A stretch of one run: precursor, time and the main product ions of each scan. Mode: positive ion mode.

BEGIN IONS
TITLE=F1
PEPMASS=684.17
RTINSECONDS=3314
446.384 100
447.387 28
448.390 3
END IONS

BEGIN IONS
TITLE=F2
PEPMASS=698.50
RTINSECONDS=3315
149.023 7
175.133 10
227.200 7
233.175 7
236.149 51
237.152 5
257.226 9
271.078 6
309.202 6
363.288 5
413.266 7
415.176 6
433.183 13
434.186 5
442.353 28
443.355 9
446.384 50
447.388 15
456.368 37
457.371 12
458.382 8
460.362 62
461.365 19
474.379 100
475.382 29
476.385 4
535.288 21
536.291 8
END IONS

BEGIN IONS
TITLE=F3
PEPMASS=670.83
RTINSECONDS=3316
149.023 8
175.133 3
227.200 3
432.368 7
446.384 100
447.387 32
448.390 4
END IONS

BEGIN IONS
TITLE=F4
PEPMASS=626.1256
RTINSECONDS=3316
133.086 3
135.117 3
149.023 48
150.027 3
157.122 32
159.138 4
167.034 3
175.133 73
176.136 7
184.074 3
215.164 3
227.200 100
233.175 24
251.186 4
277.216 19
278.219 3
291.215 7
299.061 4
309.227 4
313.273 15
323.257 4
355.071 3
355.285 4
367.268 3
383.886 3
513.351 3
593.515 3
621.420 3
END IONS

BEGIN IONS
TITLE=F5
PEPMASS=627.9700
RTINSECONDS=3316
149.023 42
157.122 21
159.138 2
167.034 9
175.133 50
176.136 6
227.200 100
228.204 14
233.174 17
277.215 7
285.009 3
309.224 2
313.274 15
314.277 2
323.257 2
355.071 5
359.026 2
413.266 5
415.267 2
443.259 5
447.292 3
471.325 5
499.322 11
505.334 3
527.388 18
555.385 7
611.448 13
621.418 6
END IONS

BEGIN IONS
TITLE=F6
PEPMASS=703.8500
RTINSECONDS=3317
149.023 14
149.132 4
151.148 6
157.122 14
159.138 4
168.078 4
175.133 37
177.164 7
184.073 56
191.143 8
227.200 16
233.175 15
259.242 5
282.279 5
297.257 24
298.261 5
309.278 7
312.326 6
355.070 4
359.029 4
361.274 9
363.288 6
549.488 8
563.504 100
564.507 42
621.416 4
679.460 5
701.609 4
END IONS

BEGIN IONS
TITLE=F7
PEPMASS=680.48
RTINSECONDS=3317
151.148 5
163.148 5
165.164 7
173.133 58
174.136 8
177.164 19
179.180 5
189.164 6
205.195 10
255.210 12
259.242 23
260.245 6
261.258 20
357.242 25
358.245 7
359.257 5
361.273 5
363.289 17
439.203 19
440.206 6
495.266 100
496.269 36
497.273 5
551.329 52
552.332 23
607.391 10
608.396 5
645.487 8
END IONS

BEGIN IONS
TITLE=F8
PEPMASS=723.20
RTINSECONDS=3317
157.122 3
162.113 5
175.133 8
177.164 3
184.073 13
233.175 3
236.149 38
278.285 4
292.300 3
297.258 7
361.275 3
413.267 2
439.203 3
456.368 32
457.370 4
468.368 25
469.371 3
474.379 100
475.382 16
486.379 51
487.383 7
495.266 15
496.269 6
551.329 7
552.333 3
END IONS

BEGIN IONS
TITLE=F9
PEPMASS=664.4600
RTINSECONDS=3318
157.122 2
165.164 3
173.133 23
174.136 4
175.133 4
177.164 3
179.180 2
205.195 3
255.210 3
259.242 3
261.258 7
327.077 2
357.242 7
358.247 2
363.289 8
383.141 9
439.203 39
440.206 12
441.210 2
495.266 100
496.269 40
497.272 8
551.329 19
552.331 9
553.335 2
645.487 3
END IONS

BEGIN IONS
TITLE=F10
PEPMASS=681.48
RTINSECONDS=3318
165.164 4
173.133 32
174.136 6
177.164 7
179.180 3
205.195 6
255.211 7
259.242 6
260.245 3
261.258 11
357.242 11
358.245 4
359.256 3
363.289 12
364.292 3
383.140 4
439.203 21
440.207 6
495.266 100
496.269 39
497.271 7
551.329 49
552.332 23
553.337 5
607.391 11
608.395 6
645.487 5
646.492 3
END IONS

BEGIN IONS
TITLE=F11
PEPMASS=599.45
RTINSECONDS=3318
133.086 8
149.023 22
157.122 49
158.126 4
159.138 8
173.117 5
175.133 100
176.137 10
227.201 11
233.174 37
251.186 5
255.232 7
291.216 7
296.294 6
299.258 10
301.141 4
309.227 6
313.274 5
327.289 6
331.209 6
367.269 7
389.250 11
413.266 16
447.294 16
505.336 15
563.377 15
564.381 6
565.484 5
END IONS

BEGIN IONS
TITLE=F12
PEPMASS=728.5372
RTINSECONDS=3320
157.122 20
175.133 56
176.137 6
184.073 100
209.105 13
223.064 25
225.043 14
233.175 26
236.149 29
237.152 8
255.232 7
291.217 7
299.061 9
359.028 16
360.028 7
456.368 11
457.371 10
470.381 14
474.378 28
475.382 23
476.385 18
487.383 6
488.393 30
489.397 12
548.540 21
549.546 9
622.576 7
726.619 62
END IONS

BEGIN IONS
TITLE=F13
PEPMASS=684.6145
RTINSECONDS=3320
57.034 2
57.071 3
58.066 4
59.050 11
60.082 3
71.086 2
87.045 2
144.102 5
162.112 4
446.384 100
447.387 30
448.389 4
684.614 7
END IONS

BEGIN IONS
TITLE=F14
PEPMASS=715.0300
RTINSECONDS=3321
149.023 44
157.122 17
167.034 5
175.133 42
176.136 5
177.055 6
184.074 8
227.200 35
233.175 22
236.149 64
237.153 14
442.352 6
456.368 45
457.371 19
460.361 13
461.365 11
462.368 8
470.381 7
474.379 100
475.382 52
476.386 11
488.393 17
489.397 7
535.288 23
536.292 8
536.537 9
575.502 11
712.606 87
END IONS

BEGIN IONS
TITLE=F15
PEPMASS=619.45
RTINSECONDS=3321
133.086 8
135.117 4
149.024 14
157.122 48
159.138 8
165.091 4
173.118 6
175.133 100
176.136 11
184.073 4
193.196 5
233.174 40
234.177 3
239.106 13
251.186 4
291.217 10
309.227 7
327.078 32
367.270 4
383.141 58
389.250 7
439.202 11
447.292 9
453.219 29
505.335 7
509.282 99
563.375 8
565.345 21
END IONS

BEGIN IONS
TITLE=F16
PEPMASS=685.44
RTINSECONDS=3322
446.384 100
447.387 34
448.389 6
685.437 6
END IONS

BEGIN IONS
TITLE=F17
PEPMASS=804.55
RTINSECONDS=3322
171.005 3
175.133 7
184.073 100
189.016 5
227.200 2
233.175 3
301.141 27
302.144 6
413.266 94
414.269 31
415.272 6
685.433 10
686.436 5
END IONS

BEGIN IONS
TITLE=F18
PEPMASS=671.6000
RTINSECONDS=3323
149.023 13
157.122 3
175.133 7
227.201 8
233.175 3
432.368 5
446.384 100
447.387 34
448.391 7
671.601 26
END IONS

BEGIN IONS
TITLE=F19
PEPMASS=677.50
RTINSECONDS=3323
189.164 16
191.143 52
192.147 8
233.175 35
251.185 5
255.210 9
259.242 100
260.246 14
282.279 5
283.262 6
288.290 6
291.217 7
309.227 6
357.242 54
358.245 10
361.274 14
389.250 6
447.292 5
495.265 34
505.336 5
537.488 34
538.491 13
551.328 25
563.375 6
607.393 10
621.419 5
643.474 11
644.474 7
END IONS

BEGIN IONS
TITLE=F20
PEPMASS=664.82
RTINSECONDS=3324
173.133 3
327.077 3
383.141 9
384.143 2
439.203 41
440.207 14
441.210 2
495.266 100
496.269 44
497.272 9
551.329 15
552.332 8
553.335 2
END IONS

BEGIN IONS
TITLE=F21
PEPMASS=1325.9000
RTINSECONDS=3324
184.073 2
327.078 3
383.140 14
384.144 3
439.203 51
440.206 12
495.266 100
496.269 29
497.272 3
551.329 13
552.332 5
END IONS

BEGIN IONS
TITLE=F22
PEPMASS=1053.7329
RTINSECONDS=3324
149.023 100
150.027 7
167.034 8
383.141 5
439.203 19
440.206 6
495.266 38
496.269 16
497.272 3
551.328 5
552.332 3
685.434 3
END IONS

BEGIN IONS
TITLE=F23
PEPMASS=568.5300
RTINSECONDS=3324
121.102 4
123.117 3
133.086 4
135.117 3
149.023 10
157.122 12
175.133 25
176.136 3
227.201 31
228.203 3
233.175 8
252.269 27
253.271 7
264.268 100
265.272 20
266.284 23
267.288 5
278.284 90
279.288 19
282.279 12
285.242 6
296.294 10
299.255 3
422.803 5
425.827 2
END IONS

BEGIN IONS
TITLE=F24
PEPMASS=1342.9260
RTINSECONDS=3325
383.140 6
439.203 30
440.206 7
495.266 100
496.269 29
497.272 3
551.329 33
552.332 11
607.391 6
608.395 2
END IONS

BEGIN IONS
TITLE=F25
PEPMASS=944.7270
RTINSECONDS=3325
173.132 2
191.143 5
383.140 13
384.144 3
439.203 53
440.206 14
441.209 2
495.266 100
496.269 32
497.272 5
551.328 13
552.332 4
END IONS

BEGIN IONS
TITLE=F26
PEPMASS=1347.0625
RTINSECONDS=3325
144.102 3
162.112 2
383.140 3
439.203 11
440.206 10
441.210 3
446.384 100
447.387 24
495.266 32
496.269 32
497.272 12
498.274 2
551.328 9
552.332 10
553.335 4
684.613 27
685.436 21
685.616 11
686.437 6
END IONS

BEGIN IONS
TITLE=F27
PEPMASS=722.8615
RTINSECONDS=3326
175.133 3
184.073 5
236.149 3
297.257 3
383.140 3
439.203 20
440.207 5
456.367 3
468.368 2
474.379 8
486.379 5
495.266 100
496.269 29
551.329 42
552.332 15
607.391 7
608.395 3
END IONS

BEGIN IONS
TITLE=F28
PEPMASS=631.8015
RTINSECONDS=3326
133.086 9
149.023 31
157.122 41
158.126 5
159.138 9
165.091 6
167.052 5
173.117 5
175.133 100
176.136 10
227.200 50
228.204 15
233.175 43
234.177 4
251.185 6
255.231 34
256.234 5
283.263 51
284.266 10
291.212 7
309.227 6
389.250 7
413.266 10
447.292 11
465.330 6
505.333 7
563.376 8
621.419 8
END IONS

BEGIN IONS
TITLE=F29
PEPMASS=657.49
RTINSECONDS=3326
149.023 4
157.122 24
158.126 3
159.138 5
173.117 3
175.133 53
176.136 6
227.200 100
228.204 11
233.175 23
234.178 4
251.185 3
291.216 5
309.224 3
309.278 71
310.282 13
358.310 4
367.269 4
389.250 7
413.267 4
432.369 4
447.292 9
495.267 2
505.334 8
563.376 8
564.380 3
621.419 9
622.423 3
END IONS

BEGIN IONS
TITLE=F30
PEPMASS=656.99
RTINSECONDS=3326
149.023 4
157.122 27
159.138 5
173.117 3
175.133 58
176.136 6
184.074 3
215.164 3
227.200 100
228.204 7
233.175 26
234.178 4
251.185 4
291.217 6
309.224 3
309.279 68
310.282 3
349.258 3
358.310 4
389.250 5
413.267 3
432.370 5
447.293 7
505.335 7
563.376 7
581.241 3
582.246 3
621.417 7
END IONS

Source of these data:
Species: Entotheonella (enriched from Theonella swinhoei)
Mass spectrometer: Q Exactive
Data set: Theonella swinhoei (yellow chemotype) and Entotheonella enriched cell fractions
